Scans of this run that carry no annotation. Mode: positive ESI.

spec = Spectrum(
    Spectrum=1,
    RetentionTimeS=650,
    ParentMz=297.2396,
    mz=[167.112, 179.061, 195.010, 207.030, 225.045, 265.020, 266.996, 268.002, 281.050, 282.047, 283.027, 284.029, 285.009, 285.040],
    intensity=[8.37, 8.55, 9.41, 8.81, 36.96, 36.87, 48.27, 8.29, 30.05, 13.82, 100.00, 30.13, 16.83, 10.10]
)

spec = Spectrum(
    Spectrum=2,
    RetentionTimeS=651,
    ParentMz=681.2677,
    mz=[115.082, 183.065, 215.130, 237.145, 283.281, 303.099, 317.128, 335.221, 592.290, 635.251, 678.450, 679.424, 679.473, 681.272],
    intensity=[7.68, 6.71, 8.01, 6.58, 6.77, 9.31, 6.71, 8.14, 6.71, 7.10, 13.49, 8.67, 8.60, 100.00]
)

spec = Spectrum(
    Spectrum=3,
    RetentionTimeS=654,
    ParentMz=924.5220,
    mz=[294.142, 360.185, 371.106, 411.036, 485.110, 495.446, 500.214, 501.134, 503.129, 564.019, 597.273, 622.892, 921.995, 924.524],
    intensity=[4.52, 4.48, 7.70, 5.15, 4.57, 5.42, 5.11, 4.52, 15.32, 4.66, 5.02, 5.24, 5.78, 100.00]
)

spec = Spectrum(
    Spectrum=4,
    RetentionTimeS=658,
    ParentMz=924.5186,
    mz=[171.107, 396.075, 412.099, 448.237, 485.112, 503.138, 560.284, 648.310, 650.305, 652.309, 737.350, 739.349, 922.003, 924.525],
    intensity=[7.26, 7.63, 6.26, 6.21, 6.52, 7.68, 6.31, 7.63, 9.58, 15.78, 9.10, 11.83, 6.21, 100.00]
)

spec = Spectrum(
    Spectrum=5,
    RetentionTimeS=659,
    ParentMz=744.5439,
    mz=[95.085, 121.096, 184.071, 195.073, 233.223, 279.265, 335.139, 360.165, 511.242, 589.526, 603.538, 604.541, 605.523, 741.311],
    intensity=[9.06, 6.96, 14.45, 7.60, 6.52, 9.71, 6.47, 6.85, 7.28, 9.17, 100.00, 39.53, 12.03, 6.26]
)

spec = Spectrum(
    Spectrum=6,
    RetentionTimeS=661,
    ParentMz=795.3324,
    mz=[174.108, 196.040, 229.156, 265.967, 367.109, 420.043, 444.968, 450.235, 455.303, 500.160, 703.325, 705.343, 793.374, 795.343],
    intensity=[4.34, 3.73, 5.07, 4.30, 4.34, 4.07, 3.92, 4.34, 5.18, 4.07, 3.76, 8.45, 4.68, 100.00]
)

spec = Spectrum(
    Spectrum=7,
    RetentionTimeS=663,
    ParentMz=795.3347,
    mz=[143.088, 183.148, 187.107, 270.107, 279.250, 287.160, 305.141, 333.139, 335.222, 339.260, 561.170, 705.359, 706.370, 749.330],
    intensity=[67.35, 64.51, 65.96, 91.48, 68.08, 66.69, 76.60, 69.53, 75.88, 73.04, 68.08, 100.00, 82.95, 89.36]
)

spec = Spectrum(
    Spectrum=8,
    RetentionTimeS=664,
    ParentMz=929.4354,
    mz=[412.102, 485.118, 503.135, 504.138, 624.324, 652.312, 653.326, 711.359, 739.349, 911.428, 912.435, 925.532, 926.533, 929.443],
    intensity=[15.15, 13.04, 58.01, 12.56, 10.17, 83.54, 24.76, 9.18, 43.21, 12.95, 11.49, 12.32, 14.55, 100.00]
)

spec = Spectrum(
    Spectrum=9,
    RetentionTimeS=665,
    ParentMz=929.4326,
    mz=[412.101, 440.094, 485.131, 503.133, 504.132, 549.491, 650.320, 652.314, 653.319, 654.332, 739.346, 925.526, 927.432, 929.440],
    intensity=[15.83, 11.22, 13.95, 30.59, 8.39, 11.63, 9.08, 46.73, 25.10, 9.83, 30.15, 10.40, 11.40, 100.00]
)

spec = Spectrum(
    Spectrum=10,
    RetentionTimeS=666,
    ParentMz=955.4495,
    mz=[299.255, 369.333, 485.119, 503.126, 549.489, 593.558, 678.335, 679.337, 765.348, 937.443, 951.433, 952.420, 953.431, 955.448],
    intensity=[21.92, 13.40, 20.19, 48.73, 20.13, 17.21, 52.10, 19.18, 20.54, 15.06, 27.88, 32.47, 21.92, 100.00]
)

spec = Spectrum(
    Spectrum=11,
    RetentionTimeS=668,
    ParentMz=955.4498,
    mz=[299.256, 369.334, 412.105, 485.114, 503.126, 504.135, 678.325, 679.332, 765.356, 766.351, 951.422, 952.420, 953.453, 955.455],
    intensity=[13.37, 15.00, 32.18, 14.07, 36.69, 14.92, 53.08, 29.25, 15.42, 13.75, 20.95, 18.14, 10.97, 100.00]
)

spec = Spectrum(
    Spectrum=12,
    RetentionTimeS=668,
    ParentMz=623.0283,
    mz=[289.940, 331.955, 351.958, 353.956, 393.969, 413.976, 415.973, 455.988, 475.994, 477.990, 540.007, 541.006, 558.016, 623.032],
    intensity=[7.84, 10.93, 7.15, 6.31, 16.37, 9.54, 12.81, 14.47, 19.90, 35.04, 79.70, 11.01, 35.06, 100.00]
)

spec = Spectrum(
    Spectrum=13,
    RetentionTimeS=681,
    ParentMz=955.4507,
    mz=[299.259, 369.334, 412.102, 485.121, 503.136, 504.131, 650.323, 678.329, 679.341, 765.363, 766.362, 937.442, 953.451, 955.456],
    intensity=[14.86, 10.39, 21.70, 18.08, 36.01, 11.16, 11.57, 73.05, 26.46, 29.08, 10.28, 11.21, 10.75, 100.00]
)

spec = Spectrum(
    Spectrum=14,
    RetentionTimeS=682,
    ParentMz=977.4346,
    mz=[132.065, 164.008, 521.457, 523.468, 524.467, 547.469, 549.511, 550.494, 551.488, 594.265, 805.335, 973.607, 975.440, 977.427],
    intensity=[8.48, 7.54, 13.78, 8.80, 6.43, 7.59, 8.94, 9.88, 6.05, 5.73, 7.54, 7.22, 12.85, 100.00]
)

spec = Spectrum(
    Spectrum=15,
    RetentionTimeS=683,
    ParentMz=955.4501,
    mz=[299.258, 369.337, 412.103, 440.096, 485.120, 503.129, 678.326, 679.330, 765.361, 766.369, 937.442, 951.427, 953.444, 955.452],
    intensity=[13.13, 13.20, 30.74, 14.87, 20.97, 39.06, 74.76, 17.96, 22.91, 12.68, 14.56, 9.74, 10.52, 100.00]
)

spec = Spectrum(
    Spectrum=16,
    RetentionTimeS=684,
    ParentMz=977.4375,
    mz=[132.067, 173.094, 265.115, 521.458, 523.467, 547.477, 549.484, 549.524, 712.499, 734.466, 739.205, 975.443, 975.472, 977.438],
    intensity=[7.58, 7.11, 10.86, 13.92, 9.31, 7.41, 9.35, 8.06, 6.55, 8.70, 8.36, 9.22, 10.94, 100.00]
)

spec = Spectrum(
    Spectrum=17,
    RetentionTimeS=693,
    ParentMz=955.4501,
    mz=[299.256, 412.103, 413.107, 440.098, 485.120, 503.132, 504.132, 650.334, 678.328, 679.335, 765.360, 766.372, 937.449, 955.459],
    intensity=[7.67, 22.40, 7.11, 13.27, 21.35, 46.92, 10.64, 7.84, 52.64, 25.66, 21.06, 9.81, 12.25, 100.00]
)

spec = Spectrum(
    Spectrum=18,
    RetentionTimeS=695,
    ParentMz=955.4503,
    mz=[299.258, 369.336, 412.103, 440.096, 485.121, 503.130, 504.135, 678.329, 679.330, 765.365, 766.373, 937.443, 953.464, 955.456],
    intensity=[8.54, 8.06, 21.98, 10.71, 17.68, 42.94, 10.48, 53.37, 21.73, 26.25, 7.73, 10.61, 7.26, 100.00]
)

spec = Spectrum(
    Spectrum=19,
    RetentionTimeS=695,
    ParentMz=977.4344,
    mz=[132.067, 239.240, 418.079, 523.482, 524.463, 549.488, 589.525, 739.211, 955.458, 956.465, 957.459, 973.467, 975.440, 977.438],
    intensity=[2.40, 3.81, 2.55, 4.08, 2.68, 4.68, 2.76, 5.31, 3.24, 3.41, 3.97, 2.78, 10.06, 100.00]
)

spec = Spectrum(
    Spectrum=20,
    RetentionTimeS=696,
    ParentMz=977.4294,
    mz=[269.135, 521.453, 522.470, 523.469, 547.462, 549.482, 739.207, 740.199, 939.440, 956.460, 957.454, 975.426, 975.482, 977.438],
    intensity=[2.32, 3.83, 2.46, 3.84, 2.37, 5.85, 6.09, 2.55, 2.25, 3.19, 4.96, 6.41, 4.09, 100.00]
)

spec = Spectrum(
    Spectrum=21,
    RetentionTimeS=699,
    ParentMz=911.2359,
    mz=[103.076, 132.065, 147.105, 485.116, 503.129, 504.134, 554.008, 555.017, 634.281, 636.310, 721.335, 908.517, 909.532, 911.238],
    intensity=[19.06, 36.52, 12.71, 15.56, 22.36, 8.39, 100.00, 12.71, 8.96, 13.22, 9.66, 17.85, 11.12, 25.02]
)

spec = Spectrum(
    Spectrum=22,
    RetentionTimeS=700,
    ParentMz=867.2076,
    mz=[103.074, 147.100, 237.114, 265.105, 371.151, 554.006, 555.007, 556.002, 563.503, 564.504, 587.548, 642.068, 686.086, 865.347],
    intensity=[8.53, 6.17, 6.63, 5.39, 4.81, 100.00, 21.75, 18.23, 12.35, 5.51, 8.25, 5.18, 7.87, 5.10]
)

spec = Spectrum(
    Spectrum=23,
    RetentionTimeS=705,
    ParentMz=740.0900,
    mz=[138.089, 164.004, 170.083, 177.164, 202.076, 347.251, 429.280, 575.504, 597.475, 603.535, 695.480, 737.500, 738.510, 740.098],
    intensity=[10.50, 26.22, 11.72, 10.25, 12.63, 9.80, 11.34, 14.05, 12.43, 25.20, 12.56, 18.69, 29.83, 100.00]
)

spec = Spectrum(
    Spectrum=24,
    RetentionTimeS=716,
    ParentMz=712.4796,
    mz=[120.965, 164.009, 547.478, 549.486, 550.492, 570.463, 571.470, 572.474, 575.502, 667.424, 669.450, 670.458, 710.436, 710.474],
    intensity=[28.20, 87.74, 16.78, 78.91, 27.20, 15.48, 66.36, 33.25, 100.00, 19.31, 20.76, 16.78, 14.48, 15.17]
)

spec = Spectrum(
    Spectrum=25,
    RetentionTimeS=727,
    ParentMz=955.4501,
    mz=[299.259, 369.339, 412.102, 485.121, 503.130, 504.129, 650.327, 678.332, 679.328, 765.360, 766.358, 937.450, 953.474, 955.456],
    intensity=[13.43, 10.58, 21.86, 20.42, 41.41, 10.54, 8.68, 49.32, 22.78, 33.40, 11.45, 8.95, 8.62, 100.00]
)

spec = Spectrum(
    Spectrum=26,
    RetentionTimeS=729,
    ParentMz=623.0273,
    mz=[289.939, 331.952, 351.956, 353.956, 393.970, 413.977, 415.974, 455.989, 475.994, 477.989, 540.006, 541.008, 558.018, 623.033],
    intensity=[5.67, 10.07, 7.99, 5.90, 20.15, 12.34, 10.38, 19.02, 15.70, 34.90, 85.31, 8.22, 29.96, 100.00]
)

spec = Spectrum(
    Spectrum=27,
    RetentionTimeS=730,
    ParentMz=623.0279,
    mz=[289.941, 331.951, 351.958, 393.970, 413.976, 415.975, 455.986, 457.984, 475.996, 477.989, 540.006, 541.008, 558.016, 623.034],
    intensity=[7.92, 11.19, 8.75, 16.71, 10.98, 15.16, 12.50, 5.74, 18.38, 36.31, 93.59, 11.66, 24.30, 100.00]
)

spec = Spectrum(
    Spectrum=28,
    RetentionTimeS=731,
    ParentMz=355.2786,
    mz=[103.071, 146.065, 147.077, 151.084, 162.126, 184.091, 189.056, 223.125, 248.148, 273.118, 281.097, 308.177, 309.125, 355.279],
    intensity=[5.95, 6.02, 7.60, 7.00, 5.57, 6.10, 5.57, 8.51, 5.80, 6.70, 6.93, 12.50, 8.13, 100.00]
)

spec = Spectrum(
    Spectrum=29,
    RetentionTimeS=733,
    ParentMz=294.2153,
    mz=[97.062, 108.045, 113.065, 122.071, 125.068, 137.069, 144.042, 193.136, 221.160, 237.110, 247.151, 249.159, 274.216, 294.217],
    intensity=[9.26, 9.41, 6.79, 7.56, 16.13, 28.86, 6.87, 8.03, 14.73, 9.49, 24.38, 100.00, 11.96, 35.25]
)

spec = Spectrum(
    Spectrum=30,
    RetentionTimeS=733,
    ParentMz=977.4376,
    mz=[191.082, 226.065, 258.997, 299.232, 365.187, 369.130, 405.081, 500.925, 524.463, 739.214, 956.418, 959.408, 975.448, 977.448],
    intensity=[7.07, 4.87, 6.65, 5.11, 4.92, 5.15, 5.48, 5.29, 5.01, 5.11, 5.90, 5.53, 8.57, 100.00]
)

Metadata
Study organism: Colostethus panamansis
MS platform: maXis
Study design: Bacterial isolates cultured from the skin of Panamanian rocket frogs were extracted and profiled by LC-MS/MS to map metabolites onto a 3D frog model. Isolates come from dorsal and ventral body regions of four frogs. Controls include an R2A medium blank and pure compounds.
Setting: ventral skin
Extract: ethyl acetate
Medium: R2A broth
Title: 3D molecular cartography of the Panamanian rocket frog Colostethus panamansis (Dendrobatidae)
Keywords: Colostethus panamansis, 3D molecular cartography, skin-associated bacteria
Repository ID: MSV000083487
